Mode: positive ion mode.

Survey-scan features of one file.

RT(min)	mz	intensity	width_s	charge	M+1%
9.32	250.867	1.0e1	11	-	-
9.32	244.897	8.1e0	13	-	-
9.34	112.962	1.7e1	55	-	-
9.34	108.966	1.7e1	47	-	-
9.34	301.869	1.0e1	8	-	-
9.34	407.767	7.5e0	6	-	-
9.35	108.518	1.3e1	14	-	-
9.35	187.985	7.1e0	10	-	-
9.39	109.973	1.5e1	17	-	-
9.39	181.928	1.3e1	11	-	-
9.39	109.518	6.1e0	10	-	-
9.39	287.848	6.1e0	7	-	-
9.39	187.993	5.1e0	9	-	-
9.40	100.962	1.9e1	31	-	-
9.40	116.973	1.3e1	6	-	-
9.42	124.962	1.0e1	17	-	-
9.42	303.862	8.1e0	12	-	-
9.42	439.769	6.1e0	8	-	-
9.44	185.990	9.7e0	6	-	-
9.45	142.995	1.7e1	16	-	-
9.45	155.974	1.0e1	23	-	-
9.45	102.015	9.5e0	9	-	-
9.45	179.998	5.1e0	8	-	-
9.47	189.930	1.4e1	7	-	-
9.47	252.867	1.2e1	10	-	-
9.47	297.092	1.2e1	8	-	-
9.47	153.128	9.1e0	8	-	-
9.47	156.999	8.1e0	11	-	-
9.49	211.938	5.1e0	7	-	-
9.49	149.993	3.0e0	9	-	-
9.51	211.438	9.3e0	6	-	-
9.51	313.912	8.8e0	16	-	-
9.51	101.248	4.1e0	7	-	-
9.52	119.961	1.4e1	23	-	-
9.52	184.928	1.4e1	18	-	-
9.52	158.008	1.3e1	22	-	-
9.52	161.975	6.1e0	11	-	-
9.54	101.078	1.3e1	13	-	-
9.54	126.975	9.1e0	12	-	-
9.57	130.974	1.1e1	12	-	-
9.57	103.964	9.1e0	10	-	-
9.59	109.969	1.5e1	9	-	-
9.59	179.082	6.1e0	7	-	-
9.61	124.966	9.6e0	9	-	-
9.61	313.905	6.1e0	10	-	-
9.62	181.931	1.3e1	10	-	-
9.62	118.965	1.0e1	27	-	-
9.64	178.993	1.3e1	9	-	-
9.64	101.071	7.1e0	5	-	-
9.64	121.964	4.3e0	11	-	-
9.66	291.895	1.7e1	7	-	-
9.68	161.970	5.8e0	10	-	-
9.68	360.817	5.1e0	9	-	-
9.68	108.910	4.1e0	8	-	-
9.69	108.516	1.0e1	6	-	-
9.71	208.944	5.1e0	10	-	-
9.71	101.162	5.1e0	6	-	-
9.71	207.170	4.1e0	12	-	-
9.74	108.516	1.0e1	6	-	-
9.76	250.874	1.3e1	8	-	-
9.76	149.939	1.0e1	15	-	-
9.76	149.963	6.9e0	8	-	-
9.79	135.972	1.6e1	13	-	-
9.79	128.033	5.1e0	10	-	-
9.81	209.200	1.9e1	11	-	-
9.81	184.933	1.4e1	10	-	-
9.81	183.928	1.1e1	4	-	-
9.83	153.962	1.8e1	10	-	-
9.83	100.697	4.1e0	8	-	-
9.86	181.931	1.8e1	6	-	-
9.86	297.088	1.1e1	7	-	-
9.86	144.969	8.1e0	8	-	-
9.86	300.858	5.1e0	7	-	-
9.86	129.131	5.1e0	8	-	-
9.88	102.510	1.7e1	6	-	-
9.88	111.979	7.1e0	6	-	-
9.88	360.795	4.1e0	12	-	-
9.90	178.999	1.4e1	6	-	-
9.90	109.517	6.1e0	16	-	-
9.91	112.520	1.2e1	10	-	-
9.91	113.020	7.0e0	16	-	-
9.93	156.991	1.1e1	9	-	-
9.93	102.098	4.1e0	10	-	-
9.95	111.524	1.6e1	9	-	-
9.95	100.962	1.6e1	7	-	-
9.95	184.934	1.5e1	9	-	-
9.95	161.973	8.1e0	16	-	-
9.96	245.881	7.4e0	8	-	-
9.98	178.995	1.9e1	17	-	-
9.98	241.894	1.4e1	8	-	-
9.98	199.181	1.1e1	13	-	-
9.98	281.061	1.0e1	9	-	-
10.00	108.908	6.1e0	5	-	-
10.00	244.894	6.1e0	10	-	-
10.02	313.910	1.3e1	13	-	-
10.02	102.009	7.7e0	7	-	-
10.03	128.957	1.2e1	14	-	-
10.05	128.961	1.4e1	8	-	-
10.05	128.034	8.1e0	14	-	-
10.05	183.966	6.1e0	10	-	-
